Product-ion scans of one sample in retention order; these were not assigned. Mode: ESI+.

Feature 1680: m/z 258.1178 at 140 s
**S [>33%]** 126.0681
**M [8-33%]** 108.0583, 70.0657
**W [<8%]** 55.0168, 57.0364, 69.0343, 85.0292, 96.0566, 98.9834, 130.0679, 43.9043, 61.0245, 72.0404, 73.0243, 74.9329, 76.0232, 81.0758, 84.0601, 90.0570, 93.0706, 97.0315, 103.0370, 104.1111, 110.0336, 111.0472, 115.0215, 120.0507, 121.0645

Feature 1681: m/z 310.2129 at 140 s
**S [>33%]** 180.0729, 236.1331, 57.0704, 198.0902, 97.0675, 101.0636, 126.0696, 127.0800, 149.1049, 152.0799, 155.0737, 162.0582, 168.0761, 194.1226, 218.1271, 220.0993, 254.1491, 291.7643, 292.1966
**M [8-33%]** 69.0705, 87.0314, 107.0744, 111.0857, 114.0559, 120.9981, 123.0862, 125.0099, 136.0314

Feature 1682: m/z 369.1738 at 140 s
**S [>33%]** 100.0785, 323.1789, 324.3472, 46.0455, 85.0279, 122.0190, 141.0549, 142.0146, 161.1435, 172.8263, 172.9427, 198.0803, 213.2274, 220.9006, 238.1588, 249.1109, 279.1919, 291.1933, 309.2547, 310.2193, 351.0302, 360.7120, 232.8534, 234.1591, 234.7336, 236.0035, 236.1374, 236.7425

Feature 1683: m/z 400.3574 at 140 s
**S [>33%]** 85.0279, 400.3544
**M [8-33%]** 60.0840, 341.2852
**W [<8%]** 144.1040, 239.2466, 257.2548, 57.0714, 69.0693, 83.0798, 136.0609, 138.1276, 156.0448, 169.0997, 187.1394, 229.8010, 264.2786, 265.8023, 280.7839, 300.2778, 325.1678, 331.1198, 351.1566, 369.4308, 251.9492, 253.1642, 253.3051, 258.0760

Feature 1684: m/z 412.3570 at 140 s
**S [>33%]** 85.0305, 412.3575, 400.3628
**M [8-33%]** 60.0829, 69.0740, 83.0875, 94.0234, 99.0646, 119.0642, 137.0462, 154.0341, 202.1098, 230.2550, 234.8779, 235.0675, 251.2426, 269.2549, 341.2775, 353.2877, 370.4174, 378.1744, 282.1633, 283.1982, 287.1449, 288.7284, 290.9775, 292.9634, 319.9481

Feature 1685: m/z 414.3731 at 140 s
**S [>33%]** 85.0305, 414.3690
**M [8-33%]** 60.0840, 355.2981
**W [<8%]** 279.1097, 123.1174, 136.0658, 144.1074, 412.3660, 71.0869, 86.0756, 97.0633, 99.1247, 121.0676, 151.0504, 189.8833, 206.1396, 210.9372, 227.0800, 228.8199, 232.9477, 253.2649, 259.1065, 286.3168, 295.1106, 295.6758, 321.2264, 328.6820

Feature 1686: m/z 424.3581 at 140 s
**S [>33%]** 414.3747, 85.0331, 60.0796, 86.1004, 245.2354
**M [8-33%]** 48.0485, 57.0799, 69.0693, 71.0704, 76.9573, 89.0555, 97.1049, 109.0965, 111.1139, 133.0921, 144.1006, 208.7772, 251.2671, 253.2626, 263.2492, 285.2856, 305.1682, 323.2244, 346.0896, 355.2928, 373.0484, 261.8647, 264.8409

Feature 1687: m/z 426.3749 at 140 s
**S [>33%]** 85.0305, 426.3756
**M [8-33%]** 60.0829, 367.3026
**W [<8%]** 144.1040, 265.2642, 95.0866, 283.2029, 247.2533, 269.1788, 83.0875, 255.1673, 67.0566, 69.0693, 81.0669, 109.1068, 125.1011, 135.1215, 149.1341, 157.0541, 241.1481, 297.2269, 311.2301, 325.2489

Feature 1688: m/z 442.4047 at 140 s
**S [>33%]** 426.3785, 442.4059, 85.0279
**M [8-33%]** 60.0818, 367.2999
**W [<8%]** 144.1057, 265.2596, 52.0738, 62.0365, 88.9813, 119.9337, 145.0774, 150.0090, 158.0826, 164.0574, 185.1606, 189.0727, 205.2367, 247.2445, 261.1238, 262.9004, 269.0889, 281.0902, 283.2077, 290.1773, 297.2075, 314.2273, 317.1538

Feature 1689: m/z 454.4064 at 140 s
**S [>33%]** 454.4047, 85.0305
**M [8-33%]** 395.3228
**W [<8%]** 60.0840, 144.1091, 255.1695, 282.2884, 442.4059, 55.0543, 71.0858, 153.1702, 227.1351, 241.1459, 283.2053, 293.2979, 297.2123, 311.2400, 325.2387, 45.0364, 61.0860, 67.0416, 69.0682, 107.0875, 109.1024, 111.1213, 120.0831, 121.0893, 127.1513

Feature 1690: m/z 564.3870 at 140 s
**S [>33%]** 184.0798, 454.4167
**M [8-33%]** 564.3947, 86.0978, 104.0724, 547.3508
**W [<8%]** 40.0297, 126.0618, 128.8382, 130.0278, 131.8547, 133.0921, 144.1108, 156.9449, 162.0904, 181.9201, 191.1849, 192.0701, 220.1264, 228.8901, 232.7654, 242.8621, 282.2813, 293.1414, 321.1760, 329.7837, 330.7082, 348.0480

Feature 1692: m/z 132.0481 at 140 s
**S [>33%]** 62.9308, 117.0608, 41.0416, 41.9323, 43.0564, 44.0497, 56.0515, 58.0546, 69.0694, 74.0632, 77.0474, 78.0461, 87.0406, 100.1108, 104.0524, 104.9114, 105.0367, 123.0224
**M [8-33%]** 40.9211, 51.0787, 52.0232, 57.0587, 59.0136, 63.9921, 65.0521, 67.9654, 70.0669, 72.0464

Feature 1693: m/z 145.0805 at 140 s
**S [>33%]** 118.0680, 91.0560, 62.9297
**M [8-33%]** 131.9645, 71.0609, 82.0289, 117.0608, 145.0775
**W [<8%]** 54.0372, 99.0576, 103.9606, 110.8800, 41.0344, 49.0217, 52.9343, 55.9600, 86.0105, 90.0477, 95.9120, 97.0744, 100.0560, 120.9116, 121.9709, 128.0594, 42.0334, 45.9559, 47.0311, 49.9669

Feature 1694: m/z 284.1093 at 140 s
**S [>33%]** 136.0642
**M [8-33%]** 138.0517, 137.0446
**W [<8%]** 192.0585, 57.0683, 62.9308, 97.0772, 109.1039, 118.0680, 155.0948, 248.0917, 50.0554, 56.0000, 58.0717, 60.0797, 67.0555, 73.0267, 80.0515, 89.0688, 91.0534, 94.0439, 100.0420, 101.0665, 111.0413, 116.1094, 148.0686, 149.0501, 152.0626

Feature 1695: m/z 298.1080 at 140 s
**S [>33%]** 136.0642
**W [<8%]** 61.0114, 75.0278, 97.0329, 145.0334, 119.0366, 192.0546, 206.1216

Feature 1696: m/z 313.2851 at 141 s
**S [>33%]** 136.0642, 57.0693, 91.0601, 298.3571
**M [8-33%]** 67.0543, 71.0893, 81.0771, 83.0901, 85.1057, 94.0739, 98.0628, 120.0847, 149.0244, 43.0555, 61.9027, 84.9619, 86.0965, 93.0747, 95.0661, 98.9765, 111.0562, 112.9854, 119.0412, 123.1175, 150.0589, 153.0277, 153.8284, 157.0753

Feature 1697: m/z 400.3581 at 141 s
**S [>33%]** 85.0305, 400.3546
**M [8-33%]** 60.0818
**W [<8%]** 341.2750, 239.2446, 144.1075, 57.0715, 81.0707, 89.0622, 109.1025, 123.1206, 166.1649, 257.2572, 268.8148

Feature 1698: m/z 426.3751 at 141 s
**S [>33%]** 426.3758, 85.0305
**M [8-33%]** 60.0818
**W [<8%]** 367.3055, 265.2620, 144.1075, 400.3574, 255.1651, 247.2512, 109.1083, 269.1882, 71.0870, 97.1007, 283.2054, 311.2302, 139.1155, 149.1410, 297.2173, 69.0705, 83.0862, 121.1048, 135.1200, 151.1559, 157.0524, 227.1352, 241.1591

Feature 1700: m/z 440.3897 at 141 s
**S [>33%]** 85.0292, 428.3805
**M [8-33%]** 369.3094, 381.3213, 60.0840, 69.0694, 279.2860, 311.2401
**W [<8%]** 53.0039, 76.8723, 115.1030, 124.0220, 140.9632, 143.0869, 144.0568, 147.9215, 155.1753, 173.8514, 190.0984, 227.9726, 242.0591, 262.0854, 265.1819, 267.2824, 268.9899, 269.1813, 283.1983, 297.2173

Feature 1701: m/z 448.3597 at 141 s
**S [>33%]** 448.3616, 85.0305
**M [8-33%]** 81.0733, 60.0851, 95.0880, 119.0872
**W [<8%]** 67.0578, 69.0740, 107.0905, 121.1048, 147.1193, 157.0594, 440.3953, 83.0850, 93.0774, 109.1039, 123.1253, 131.0877, 135.1249, 144.1091, 149.0295, 167.1119, 177.1767, 185.1378, 205.1763, 269.2458, 389.2937, 133.1132

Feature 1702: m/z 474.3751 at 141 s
**S [>33%]** 474.3739, 448.3616
**M [8-33%]** 85.0331, 60.0829, 67.0532, 81.0733, 109.1025, 123.1175, 133.1067, 163.1551, 361.1340, 387.8006
**W [<8%]** 59.0072, 93.0760, 112.8823, 113.0750, 115.8687, 119.0872, 121.1094, 128.8526, 134.0862, 135.1216, 136.0642, 144.1041, 146.0796, 147.1227, 149.1462, 157.0894

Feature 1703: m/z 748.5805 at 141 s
**S [>33%]** 748.5751, 184.0799
**M [8-33%]** 730.5589
**W [<8%]** 746.2774, 185.0823, 494.3442, 125.0037, 474.3923, 476.3411, 496.3617, 571.4819, 589.5461, 151.1766, 181.9126, 186.0817, 197.9320, 222.0112, 275.9469, 289.9357, 310.0512, 328.0659, 382.2632, 383.8338, 388.2269, 390.2260, 393.2635, 393.4251, 397.3150

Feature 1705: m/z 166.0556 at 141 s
**S [>33%]** 166.0562, 148.0429, 65.0408
**M [8-33%]** 103.0570, 120.0877, 84.0021, 92.0552, 110.0631, 121.0321, 122.0609, 138.0567
**W [<8%]** 53.0438, 67.0555, 67.9921, 75.9265, 77.0412, 79.0325, 80.0591, 82.0608, 83.0017, 85.9088, 93.0448, 106.0459, 106.9945, 108.0627, 109.0643, 110.9836, 124.8325

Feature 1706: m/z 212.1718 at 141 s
**S [>33%]** 119.0612, 45.0355, 55.0575, 56.0494, 62.9297, 148.0429, 152.8070, 166.0598, 169.0797
**M [8-33%]** 64.9683, 67.0992, 69.0694, 78.0312, 82.0455, 83.0888, 86.0639, 92.0511, 94.0698, 97.0689, 98.0127, 103.9564, 105.0540, 107.0439, 108.0393, 109.0115, 110.0764, 120.0770, 122.0702

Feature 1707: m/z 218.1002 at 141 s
**S [>33%]** 145.0808, 147.0596
**M [8-33%]** 118.0696, 157.0770
**W [<8%]** 146.0677, 130.0695, 173.0796, 91.0574, 95.0894, 128.0483, 155.0668, 156.0536, 58.9964, 69.0717, 74.0245, 84.0459, 86.0365, 90.1090, 98.9779, 113.0645, 117.0623

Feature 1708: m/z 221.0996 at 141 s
**S [>33%]** 158.0667, 145.0791, 130.0647
**M [8-33%]** 118.0665, 132.0484, 157.0753, 175.0989, 56.0515, 107.0570, 147.0562, 159.0932, 64.8879, 74.0257, 75.9534, 76.0723, 92.0484, 95.0565, 110.0631, 120.0477, 121.0321, 131.0378, 133.0549, 135.0840, 136.0642, 136.9081, 137.0743, 141.0450, 177.0514

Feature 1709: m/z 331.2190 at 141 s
**S [>33%]** 268.1838, 210.1930, 286.1956
**M [8-33%]** 251.1536, 97.0135, 314.1901, 95.0866, 331.2145, 173.1406, 137.0463
**W [<8%]** 225.1381, 81.0707, 107.0890, 285.2122, 240.1911, 109.1039, 132.0145, 93.0720, 252.2015, 86.0105, 67.0532, 151.0608, 76.0232, 83.0875, 227.1564, 122.0299, 234.1914, 191.1500

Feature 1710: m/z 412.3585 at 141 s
**S [>33%]** 210.1889, 268.1838, 85.0292, 286.1932, 314.1876, 251.1514
**M [8-33%]** 412.3576, 353.2852, 97.0163, 132.0178, 137.0463, 151.0660, 173.1350, 223.1602, 285.2122, 331.2222, 55.0543, 67.0589, 81.0720, 95.0866, 107.0890, 109.1025, 111.0813, 121.1063, 127.0594, 135.1183, 136.0642, 141.0784

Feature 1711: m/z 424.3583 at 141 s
**S [>33%]** 85.0305, 424.3643
**M [8-33%]** 89.0635
**W [<8%]** 43.9640, 60.0829, 71.0965, 100.1179, 105.0698, 106.9247, 114.0665, 127.0531, 135.1183, 143.0734, 144.1108, 165.9747, 168.9610, 179.1350, 184.0799, 194.9734, 211.2028, 215.8521, 219.2245, 225.0326, 245.2355, 249.1487, 260.7470, 267.9123, 269.1882

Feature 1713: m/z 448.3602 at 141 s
**S [>33%]** 448.3557, 85.0305, 428.3922
**M [8-33%]** 60.0808, 93.0720, 157.0559
**W [<8%]** 69.0694, 79.0588, 81.0720, 95.0866, 121.1048, 135.1200, 369.3148, 57.0693, 67.0566, 83.0888, 103.0427, 105.0713, 107.0876, 109.1054, 119.0857, 144.1108, 145.1079, 147.1244, 151.1507, 177.1729, 221.1264, 292.3601

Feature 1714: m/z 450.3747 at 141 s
**S [>33%]** 450.3785, 85.0292, 448.3586
**M [8-33%]** 60.0818, 81.0707, 95.0853, 151.1541, 166.0689, 184.0723, 187.1568, 277.1481, 347.9669, 391.3011
**W [<8%]** 67.0532, 69.0764, 109.1113, 118.9339, 119.0872, 120.0847, 123.1221, 144.1091, 147.0784, 149.1050, 153.0573, 157.0541, 162.0583, 165.1357, 169.0706

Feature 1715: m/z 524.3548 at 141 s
**S [>33%]** 184.0818
**M [8-33%]** 450.3785
**W [<8%]** 133.1051, 186.0855, 249.9990, 86.1017, 113.9899, 117.8696, 125.1011, 154.8341, 174.0238, 174.9148, 175.0747, 185.0900, 186.2255, 192.8384, 240.8275, 247.2711, 261.2534, 278.9901, 279.8781, 284.9393, 286.1243, 289.2326, 291.8197, 295.8306, 297.1446, 303.0998

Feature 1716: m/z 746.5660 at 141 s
**S [>33%]** 184.0799
**M [8-33%]** 728.5546, 605.5513
**W [<8%]** 415.2766, 44.9657, 71.9916, 86.0991, 87.1062, 108.8912, 145.0741, 202.0720, 224.1733, 250.2946, 263.2470, 277.8481, 301.9094, 308.8596, 342.6810, 365.2640, 374.7361, 396.2764, 426.7386, 454.3180, 469.4099, 471.0891, 482.3256, 510.3355, 511.3202

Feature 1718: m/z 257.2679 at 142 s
**S [>33%]** 42.0407, 49.9669, 51.9360, 67.0531, 89.0528, 94.0492, 97.9931, 109.0671, 118.1412, 119.8521, 125.0727, 130.9412, 154.0777, 158.9654, 166.0017, 171.0313, 171.2152, 192.9709, 198.8364, 211.0637, 213.8681, 224.8511, 234.0084, 240.0993, 244.2943, 250.7281, 52.9189, 175.1470

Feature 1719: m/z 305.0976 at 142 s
**S [>33%]** 159.0274, 81.0707, 111.1197, 53.9844, 69.0354, 74.1030, 86.1003, 92.8930, 108.0904, 133.9641, 138.0697, 138.8851, 139.0640, 156.8163, 162.0492, 168.8129, 173.0535, 177.9987, 182.2101, 187.0374, 192.2142, 220.0178, 241.0890, 244.9757, 257.2682, 260.1661, 272.3306
**M [8-33%]** 221.8435

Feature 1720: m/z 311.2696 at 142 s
**S [>33%]** 57.0714, 69.0705, 181.0794, 55.0553, 71.0857, 95.0961, 97.0646, 186.0662, 209.1244, 223.9858, 238.0958, 255.1469, 261.0373, 265.1839
**M [8-33%]** 79.0537, 109.1023, 111.0857, 114.0574, 121.1000, 122.0794, 123.0830, 126.9991, 137.0840, 144.0381, 149.0963, 150.0536, 152.0780, 153.0727

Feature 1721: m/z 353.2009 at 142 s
**S [>33%]** 275.2233
**W [<8%]** 90.0463, 144.0483, 249.2061, 251.0843, 57.0746, 80.0276, 105.8823, 120.9315, 124.0438, 132.0838, 150.9657, 155.0368, 159.1019, 171.0130, 174.0663, 188.9451, 196.1111, 218.9372, 230.1376, 236.2107, 249.9943, 253.2423, 276.8344, 291.1379, 296.3285, 298.0608, 307.2190

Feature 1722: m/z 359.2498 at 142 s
**S [>33%]** 296.2148, 238.2237, 275.2233
**M [8-33%]** 269.1187, 279.1894, 97.0120, 314.2197, 342.2281, 76.0232, 81.0719, 86.0065, 119.0917, 130.0678, 133.1033, 157.0786, 253.1775, 313.2464, 359.2479
**W [<8%]** 121.1078, 122.0204, 123.1189, 124.0547, 132.0160, 135.1247, 137.0346, 139.0806, 164.1419, 170.1173

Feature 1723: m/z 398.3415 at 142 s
**S [>33%]** 85.0304
**M [8-33%]** 398.3377, 60.0818
**W [<8%]** 46.0665, 107.0933, 121.1016, 123.1220, 135.1198, 144.1056, 237.2291, 238.2172, 269.0473, 293.1774, 296.2172, 151.1453, 157.0557, 189.0919, 190.1117, 205.9136, 219.2222, 234.2170, 236.2237, 243.0898, 245.0813, 245.3057, 255.1761, 255.3018, 258.0555

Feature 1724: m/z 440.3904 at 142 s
**S [>33%]** 85.0304, 440.3890
**M [8-33%]** 398.3377, 60.0796, 279.2833, 327.1498, 381.3155
**W [<8%]** 47.9307, 50.9893, 69.0716, 91.0801, 109.1038, 126.9785, 135.1166, 177.1634, 190.1350, 200.9745, 214.0613, 227.2727, 232.2638, 246.8556, 255.1559, 283.1909, 310.0706, 311.2274, 325.2411, 339.2707, 343.1075

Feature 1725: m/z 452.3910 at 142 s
**S [>33%]** 452.3905, 120.0845, 85.0304, 440.3890
**M [8-33%]** 146.0676, 279.1870, 232.8661, 50.0394, 60.0818, 71.0834, 79.0549, 81.0770, 83.0938, 99.1205, 101.0749, 111.1153, 132.1048, 136.0641, 137.0774, 174.0663, 187.1201, 202.1457, 246.0547, 256.0794, 261.0169, 273.2358, 275.1208, 277.1689

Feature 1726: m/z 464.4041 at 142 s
**S [>33%]** 464.4079
**M [8-33%]** 184.0835, 60.0829, 120.0845, 452.3905, 125.0020, 217.1505, 273.7285, 343.0346
**W [<8%]** 45.0571, 76.9943, 86.1056, 125.9891, 127.1322, 174.9797, 177.1896, 224.1794, 225.8152, 231.0724, 238.7533, 239.1313, 276.8344, 277.9790, 285.3424, 342.0176, 383.2279, 388.8110, 389.0687

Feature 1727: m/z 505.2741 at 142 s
**S [>33%]** 195.0105, 464.4109, 311.2646
**M [8-33%]** 176.0932, 247.2885, 57.0650, 63.0121, 77.8984, 79.0987, 79.9886, 104.0938, 107.0046, 120.9176, 125.0303, 164.0159, 214.9979, 221.2181, 228.0594, 269.0496, 271.6955, 276.1731, 281.1654, 284.0264, 312.0784, 314.2296, 324.3495, 326.1592, 376.1082

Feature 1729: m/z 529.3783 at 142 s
**S [>33%]** 122.0732
**M [8-33%]** 408.3119, 184.0816
**W [<8%]** 312.1479, 340.3069, 44.0506, 69.0004, 70.0151, 80.0527, 81.0492, 118.0969, 142.8532, 145.0790, 165.9582, 174.0181, 245.7990, 272.0547, 274.0099, 300.0463, 330.9943, 335.1287, 342.9877, 420.2138, 450.0977, 455.7475, 491.0059, 495.1846, 499.3715

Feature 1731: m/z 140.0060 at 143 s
**S [>33%]** 98.9792, 71.9521
**M [8-33%]** 42.0352, 54.9886, 70.0433, 81.0466, 126.9025, 53.0315, 56.9685, 67.0290, 71.0620, 82.0365, 94.0424, 95.0276, 98.0780, 41.9223, 43.0149, 43.9183, 45.9778, 46.9973, 54.0330, 56.0178, 58.0545, 70.9590, 73.0915, 75.1057, 79.0437, 80.0175

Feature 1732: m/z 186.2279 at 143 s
**S [>33%]** 57.0703, 41.0398, 70.0668, 84.0497, 96.0482, 138.0631, 43.0573, 55.0188, 69.0319, 74.0885, 77.0202, 80.0489, 81.0302, 98.0627, 105.8635, 109.0334, 110.0645, 112.0892, 124.0344, 126.0112, 131.0602, 134.0584, 141.0281, 142.0598, 144.0736, 156.0640, 158.0719, 168.0596

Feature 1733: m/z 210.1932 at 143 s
**S [>33%]** 59.0503, 123.0160, 150.0588, 41.0407, 79.9547, 192.0836
**M [8-33%]** 55.0188, 67.0301, 69.0716, 70.0374, 87.0471, 88.0807, 94.0193, 101.9031, 106.0935, 109.0099, 110.0955, 114.0424, 120.0076, 124.0814, 132.0176, 141.0999, 151.1246, 166.0180, 168.0468, 169.2038, 175.9160, 193.1564

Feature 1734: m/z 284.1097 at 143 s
**S [>33%]** 136.0641
**W [<8%]** 137.0511, 45.0336, 89.0661, 148.0667, 151.0641, 210.0766, 248.0848, 266.0887, 57.0703, 73.0326, 84.0162, 91.0278, 103.0269, 105.0063, 108.0611, 112.0535, 121.0645, 127.0245, 129.1366, 138.0598, 152.0434, 152.1924, 154.0724, 162.9360, 163.0382, 175.9981, 182.0546

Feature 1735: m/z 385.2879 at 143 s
**S [>33%]** 105.0712, 136.0674, 295.2191, 351.1695, 67.0566, 71.0857, 79.0574, 88.1111, 99.1093, 121.9971, 133.1066, 137.0330, 151.9585, 154.9634, 168.8749, 169.1124, 185.1414, 193.0685, 205.0775, 248.1910, 265.1107, 284.3273, 324.3394, 367.3078, 368.1918, 380.8655, 283.0656, 283.9861

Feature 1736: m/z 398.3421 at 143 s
**S [>33%]** 85.0304, 398.3405
**W [<8%]** 339.2681, 60.0796, 237.2356, 97.1034, 144.1107, 219.2139, 44.0515, 71.0857, 149.0242, 283.2075, 73.9205, 81.0681, 86.9343, 95.0920, 98.9484, 109.1053, 111.1212, 129.0887, 135.1198, 139.1220, 167.1517, 173.1885, 177.1690, 193.8484, 208.1014, 217.1546

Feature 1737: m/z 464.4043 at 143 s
**S [>33%]** 184.0778, 398.3405, 85.0304
**M [8-33%]** 60.0796, 86.0977, 86.9841, 125.0004, 157.1280, 343.0320, 68.0383, 70.8963, 136.0690, 144.0769, 149.0311, 151.1039, 161.8900, 206.1940, 206.7776, 209.1468, 213.0345, 251.7528, 259.1855, 280.8262, 313.8660, 385.4706, 431.0982, 336.0195, 336.2050

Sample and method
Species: Homo sapiens
Instrument: ABI Sciex 6600 TripleTOF
Genotype: wild type
Material: breast cancer cells
Strain: MCF-7
Sample: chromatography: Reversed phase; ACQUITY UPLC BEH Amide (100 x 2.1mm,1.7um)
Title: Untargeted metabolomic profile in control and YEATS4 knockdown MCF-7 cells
